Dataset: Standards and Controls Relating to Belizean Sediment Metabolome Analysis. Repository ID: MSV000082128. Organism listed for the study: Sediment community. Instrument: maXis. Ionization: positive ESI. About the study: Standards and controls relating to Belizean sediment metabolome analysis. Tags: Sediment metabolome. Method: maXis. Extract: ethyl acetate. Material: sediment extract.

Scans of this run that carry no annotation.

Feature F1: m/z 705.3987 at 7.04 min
359.2033 999
207.0977 773
177.0871 685
283.1504 664
673.3732 462
674.3741 150
360.2050 144
377.2125 138
284.1524 115
437.1914 82
208.0978 57
253.1398 51
378.2168 34
329.1917 32
675.3770 25
178.0868 25
438.1974 24
301.1629 20

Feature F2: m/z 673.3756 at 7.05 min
177.0870 999
359.2007 755
207.0959 728
283.1488 706
673.3758 309
208.1002 200
377.2188 171
284.1558 169
360.2149 128
253.1413 111
670.5084 98
315.1805 86
178.0893 81
345.1732 71
169.1579 58
406.1772 57
329.1806 55
355.1266 55
183.1039 54
375.1505 54
301.1550 52
418.7345 52

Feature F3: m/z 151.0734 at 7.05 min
151.0735 999
79.0519 396
107.0850 183
109.0966 89
148.0517 80
123.0464 77
121.0610 68
93.0324 65
131.9909 65
128.0173 41

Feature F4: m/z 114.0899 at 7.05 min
114.0885 999
87.0781 99
75.0216 77

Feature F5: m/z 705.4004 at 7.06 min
359.2028 999
283.1506 805
207.0977 779
177.0867 697
673.3740 559
674.3795 174
360.2047 167
377.2129 141
284.1514 115
437.1921 60
208.0990 51
253.1409 45
329.1917 35
378.2186 31
675.3760 30
178.0920 28
361.2086 26
301.1609 24

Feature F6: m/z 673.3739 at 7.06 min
283.1490 999
207.0977 996
177.0895 874
359.2043 766
208.1027 224
169.1585 204
284.1543 196
673.3741 196
377.2133 158
343.1244 157
178.0838 146
378.2124 114
671.2910 96
337.1107 79
253.1412 75
344.1314 70
151.1417 64
409.1559 62
360.2090 58
359.1513 56
392.8943 56
437.1822 55

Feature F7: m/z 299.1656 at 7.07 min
299.1660 999
281.1567 412
151.0682 394
133.1005 333
245.2021 333
255.2086 321
256.2089 279
131.0845 266
135.0793 266
211.1119 254
129.0719 248
259.0420 224
163.0727 218
204.0758 218
222.1062 218
297.1963 206
285.1532 200
198.1331 188
83.0844 182
107.0815 182
140.1404 176
239.0880 170

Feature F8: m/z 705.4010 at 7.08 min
207.0977 999
177.0871 855
359.2026 762
283.1511 631
673.3749 386
360.2065 120
437.1931 107
674.3750 97
208.1013 89
377.2086 89
284.1518 74
253.1397 57
178.0887 50
675.3802 23
438.1879 22
301.1621 21
329.1941 21

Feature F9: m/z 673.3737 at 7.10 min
207.0968 999
177.0864 804
283.1506 719
359.2034 519
673.3784 199
284.1536 126
377.2127 101
360.2030 82
133.0846 79
208.1000 77
153.0897 70
671.3492 65
253.1402 57
391.1563 56
670.5193 56
269.1351 55
331.1570 53
327.2053 48
329.1881 47
593.3749 45
493.1942 44
322.1144 40

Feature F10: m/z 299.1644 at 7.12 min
299.1645 999
135.0803 212
207.0984 200
91.0541 156
202.1696 141
97.0681 134
221.1439 134
255.1711 134
117.0705 130
199.1406 126
85.0980 119
159.0154 119
191.0823 111
245.1196 111
105.0694 108
265.1305 108
149.0983 104
177.0860 104
187.1428 104
189.1402 104
254.1620 100
279.2278 100

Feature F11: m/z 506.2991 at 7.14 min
426.3416 999
409.3139 356
431.2938 271
427.3412 171
89.0570 164
283.1758 106
163.0710 81
177.0891 76
410.3125 62
133.0867 60
411.3193 54
394.1840 51
207.0980 48
337.1103 46
428.3422 38
503.2898 38
504.3022 38
327.6561 34
381.2618 34
221.1364 33
147.0690 32
441.2470 32

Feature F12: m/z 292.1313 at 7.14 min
133.0634 999
292.1284 971
142.0631 344
145.0313 179
173.1305 128
134.0696 122
275.1527 119
183.0894 106
196.0458 100
275.2001 97
224.0398 88
277.2392 85
167.1055 81
199.1411 81
235.1493 81
185.1449 78
203.1026 78
176.1089 72
201.1251 72
131.0471 69
245.2152 69
101.0586 66
